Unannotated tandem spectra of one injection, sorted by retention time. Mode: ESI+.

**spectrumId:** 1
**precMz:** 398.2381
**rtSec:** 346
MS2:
398.235 / 100
340.352 / 40
217.086 / 23

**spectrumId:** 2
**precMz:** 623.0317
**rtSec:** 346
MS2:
540.004 / 100
623.031 / 77
477.986 / 39
558.015 / 33
393.964 / 25
475.989 / 24
455.983 / 21
413.970 / 15
415.966 / 15
331.944 / 13
541.006 / 10
351.951 / 9
457.979 / 7
289.931 / 6
269.924 / 5
290.916 / 5
395.959 / 4
291.926 / 4
329.951 / 4
309.941 / 4
373.957 / 4

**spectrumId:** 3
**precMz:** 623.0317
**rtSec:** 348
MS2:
540.004 / 100
623.031 / 83
477.986 / 39
558.015 / 35
393.963 / 24
475.989 / 23
455.982 / 21
413.971 / 17
415.966 / 16
331.944 / 14
351.950 / 9
289.932 / 8
541.007 / 8
290.915 / 6
269.923 / 6
457.981 / 5
287.935 / 5
125.964 / 5
333.941 / 5
329.949 / 5
373.955 / 5
353.946 / 4
291.927 / 4
395.957 / 4

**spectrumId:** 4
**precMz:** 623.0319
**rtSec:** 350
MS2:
540.003 / 100
623.032 / 83
477.986 / 41
558.015 / 34
393.964 / 26
475.989 / 24
455.983 / 22
413.971 / 18
415.967 / 17
331.943 / 13
351.951 / 12
541.007 / 9
289.931 / 8
457.978 / 7
269.923 / 6
353.947 / 6
395.960 / 5
373.957 / 5
125.964 / 5
478.983 / 5
333.940 / 5
311.936 / 5
329.947 / 4
291.926 / 4
287.935 / 4
290.915 / 4

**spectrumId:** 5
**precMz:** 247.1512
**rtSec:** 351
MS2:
124.058 / 100
154.050 / 26
120.054 / 23
148.063 / 18
70.030 / 12
125.064 / 9
98.028 / 8
83.026 / 7
165.091 / 7
172.091 / 6
107.033 / 5

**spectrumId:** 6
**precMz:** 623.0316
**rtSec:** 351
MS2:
540.004 / 100
623.032 / 85
477.985 / 41
558.015 / 34
393.963 / 25
475.990 / 24
455.982 / 23
413.970 / 16
415.966 / 15
331.944 / 13
289.930 / 10
351.951 / 9
541.006 / 8
457.977 / 7
353.946 / 6
287.934 / 5
395.959 / 5
274.917 / 4
291.925 / 4
290.914 / 4
269.923 / 4
373.956 / 4
329.948 / 4
333.940 / 4

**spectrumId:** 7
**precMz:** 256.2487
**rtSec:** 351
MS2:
256.248 / 100
102.061 / 11
88.043 / 11
116.080 / 5
130.096 / 3
74.025 / 2
172.148 / 2
144.112 / 1
158.130 / 1
97.036 / 1
100.046 / 1
200.181 / 1
131.099 / 1

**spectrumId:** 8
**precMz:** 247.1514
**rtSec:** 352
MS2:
124.059 / 100
120.053 / 26
154.050 / 25
148.063 / 20
98.031 / 17
172.093 / 8
125.059 / 7
83.028 / 7
107.032 / 6
70.031 / 6
65.998 / 5

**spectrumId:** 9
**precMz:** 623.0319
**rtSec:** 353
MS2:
540.004 / 100
623.031 / 78
477.985 / 44
558.015 / 37
475.989 / 27
393.963 / 26
455.983 / 23
413.971 / 17
415.966 / 15
331.943 / 14
351.950 / 10
289.930 / 9
541.006 / 8
457.978 / 7
329.948 / 5
333.939 / 5
290.916 / 5
287.936 / 5
353.946 / 4
269.923 / 4
478.983 / 4
291.926 / 4
395.961 / 4
373.957 / 4

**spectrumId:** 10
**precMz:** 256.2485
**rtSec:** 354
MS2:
256.248 / 100
102.061 / 11
88.043 / 10
95.054 / 4
116.079 / 3
130.976 / 3
83.053 / 3
130.095 / 3

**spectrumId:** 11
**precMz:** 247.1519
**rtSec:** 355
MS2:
124.059 / 100
154.050 / 33
120.053 / 27
148.063 / 17
98.030 / 12
165.092 / 9
107.030 / 7
125.055 / 5

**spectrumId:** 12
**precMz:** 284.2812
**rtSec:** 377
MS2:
284.281 / 100
88.044 / 14
102.061 / 6
97.070 / 6
134.068 / 4
163.124 / 4
107.058 / 4
93.038 / 4
116.078 / 4

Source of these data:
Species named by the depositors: Skin microbe isolates
Instrument: impact HD
Setting: human skin isolate
Medium: TSB
Material: culture extract of skin isolate
Extract: SPE HLB, 100% MeOH elution
Project: Human Skin Microbiome Isolates
